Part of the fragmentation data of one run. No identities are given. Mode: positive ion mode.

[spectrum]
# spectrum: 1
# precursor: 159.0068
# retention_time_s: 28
mass/charge  rel. int.
61.011  57
90.977  5
97.994  3
98.975  3
107.000  34
116.005  75
116.966  5
116.986  5
125.010  5
159.007  100

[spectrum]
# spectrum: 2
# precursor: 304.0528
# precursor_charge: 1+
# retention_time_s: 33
mass/charge  rel. int.
185.978  3
208.026  4
226.039  24
244.049  100
245.129  4
258.109  7
262.059  19
267.066  4
286.105  10
304.053  10

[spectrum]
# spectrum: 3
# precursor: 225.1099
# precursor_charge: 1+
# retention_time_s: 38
mass/charge  rel. int.
61.011  5
137.012  12
151.039  28
155.022  4
165.007  32
165.055  65
179.990  4
183.017  8
202.080  4
225.110  100

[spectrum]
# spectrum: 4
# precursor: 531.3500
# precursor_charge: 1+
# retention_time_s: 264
mass/charge  rel. int.
64.097  5
203.052  21
322.158  6
351.286  22
383.288  6
531.350  100

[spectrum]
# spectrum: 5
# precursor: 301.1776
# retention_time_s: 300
mass/charge  rel. int.
186.016  2
286.047  100
301.177  29

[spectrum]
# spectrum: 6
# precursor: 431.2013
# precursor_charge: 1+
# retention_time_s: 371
mass/charge  rel. int.
229.081  25
247.091  100
431.201  48

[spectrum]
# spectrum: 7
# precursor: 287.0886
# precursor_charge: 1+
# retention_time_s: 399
mass/charge  rel. int.
83.049  14
133.978  4
143.104  4
218.081  9
219.085  24
269.138  5
287.089  100

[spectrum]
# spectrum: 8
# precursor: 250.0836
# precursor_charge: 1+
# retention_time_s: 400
mass/charge  rel. int.
83.013  22
179.034  13
203.034  17
207.065  9
222.089  9
235.060  100
250.083  50

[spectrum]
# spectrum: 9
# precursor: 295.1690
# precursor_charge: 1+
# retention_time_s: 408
mass/charge  rel. int.
119.086  7
135.080  9
147.080  8
171.116  8
173.097  11
199.112  15
201.127  10
267.173  9
277.160  12
295.171  100

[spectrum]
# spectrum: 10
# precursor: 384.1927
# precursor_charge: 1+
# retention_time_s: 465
mass/charge  rel. int.
307.132  5
313.107  4
322.156  30
323.128  6
328.129  3
338.151  66
353.174  53
354.146  10
369.169  73
384.193  100

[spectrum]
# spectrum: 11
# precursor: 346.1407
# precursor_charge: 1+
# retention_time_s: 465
mass/charge  rel. int.
257.080  6
272.104  9
285.076  6
288.099  8
300.099  24
301.071  8
315.122  56
316.094  16
331.117  67
346.141  100

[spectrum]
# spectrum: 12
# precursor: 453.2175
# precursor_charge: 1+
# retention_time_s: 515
mass/charge  rel. int.
141.022  5
155.038  17
173.048  7
199.064  7
255.090  19
273.101  100
291.111  13
395.406  5
400.950  6
453.221  43

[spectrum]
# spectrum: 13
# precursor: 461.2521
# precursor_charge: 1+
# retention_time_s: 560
mass/charge  rel. int.
149.058  10
175.109  9
233.115  21
248.277  6
309.178  8
324.892  7
369.203  14
385.234  10
429.225  100
461.251  14

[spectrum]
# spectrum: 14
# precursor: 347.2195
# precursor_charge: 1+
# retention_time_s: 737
mass/charge  rel. int.
125.020  6
227.057  6
284.801  4
291.064  20
347.219  100

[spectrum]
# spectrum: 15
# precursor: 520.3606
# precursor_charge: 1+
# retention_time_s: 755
mass/charge  rel. int.
157.040  5
417.296  20
433.293  100
520.361  31

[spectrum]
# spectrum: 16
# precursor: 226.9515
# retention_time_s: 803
mass/charge  rel. int.
90.977  100
128.062  7
143.086  10
153.070  5
158.965  6
171.080  13
181.065  7
185.060  5
199.039  11
199.075  36

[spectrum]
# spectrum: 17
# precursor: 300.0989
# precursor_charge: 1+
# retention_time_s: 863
mass/charge  rel. int.
140.136  3
199.075  6
227.071  24
269.080  11
285.076  55
300.099  100

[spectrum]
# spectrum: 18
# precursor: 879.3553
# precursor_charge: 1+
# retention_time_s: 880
mass/charge  rel. int.
69.901  7
71.903  5
72.983  5
76.108  5
227.071  82
249.052  100
362.212  6
401.325  6
451.171  52
580.189  6

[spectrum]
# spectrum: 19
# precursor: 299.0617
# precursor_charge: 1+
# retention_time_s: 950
mass/charge  rel. int.
92.876  6
105.137  6
189.917  6
283.030  14
299.061  100

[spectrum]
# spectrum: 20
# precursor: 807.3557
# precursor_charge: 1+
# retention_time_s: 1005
mass/charge  rel. int.
71.093  6
135.042  91
156.856  7
229.210  8
247.094  100
276.813  7
334.317  9
359.146  56
471.200  24
475.715  8

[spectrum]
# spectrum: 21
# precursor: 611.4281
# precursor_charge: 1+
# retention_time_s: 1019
mass/charge  rel. int.
299.198  100
317.208  4
335.219  41
611.427  16

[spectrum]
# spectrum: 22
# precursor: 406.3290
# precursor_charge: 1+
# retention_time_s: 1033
mass/charge  rel. int.
61.211  5
62.678  5
64.978  12
75.441  6
360.324  100
406.329  98

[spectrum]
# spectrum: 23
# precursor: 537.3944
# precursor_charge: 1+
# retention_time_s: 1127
mass/charge  rel. int.
69.967  3
85.943  4
281.294  27
282.279  100
299.306  25
405.989  5
537.394  71

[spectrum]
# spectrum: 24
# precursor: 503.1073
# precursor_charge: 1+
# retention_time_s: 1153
mass/charge  rel. int.
73.047  18
91.057  53
149.045  31
167.055  78
239.095  17
281.051  12
299.061  100
344.976  22
359.028  10
415.037  10

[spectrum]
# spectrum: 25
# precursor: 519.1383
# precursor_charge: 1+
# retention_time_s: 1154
mass/charge  rel. int.
73.047  12
91.057  34
149.045  22
167.055  44
239.095  10
281.051  12
283.031  10
299.062  100
344.976  19
359.027  9

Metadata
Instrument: Q Exactive
Study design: Benchmarking dataset of NIH natural product library plates pooled and run on a Q Exactive. Runs vary in in-source fragmentation energy and MS2 collision energy. No biological groups are compared.
Material: NIH natural products library pooled plates 8, 10, 18, 20, 28
Run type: standard
Method: ddMS2 collision energy 15 eV with in-source fragmentation
Data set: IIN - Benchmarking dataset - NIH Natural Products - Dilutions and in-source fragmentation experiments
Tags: Benchmarking
Accession: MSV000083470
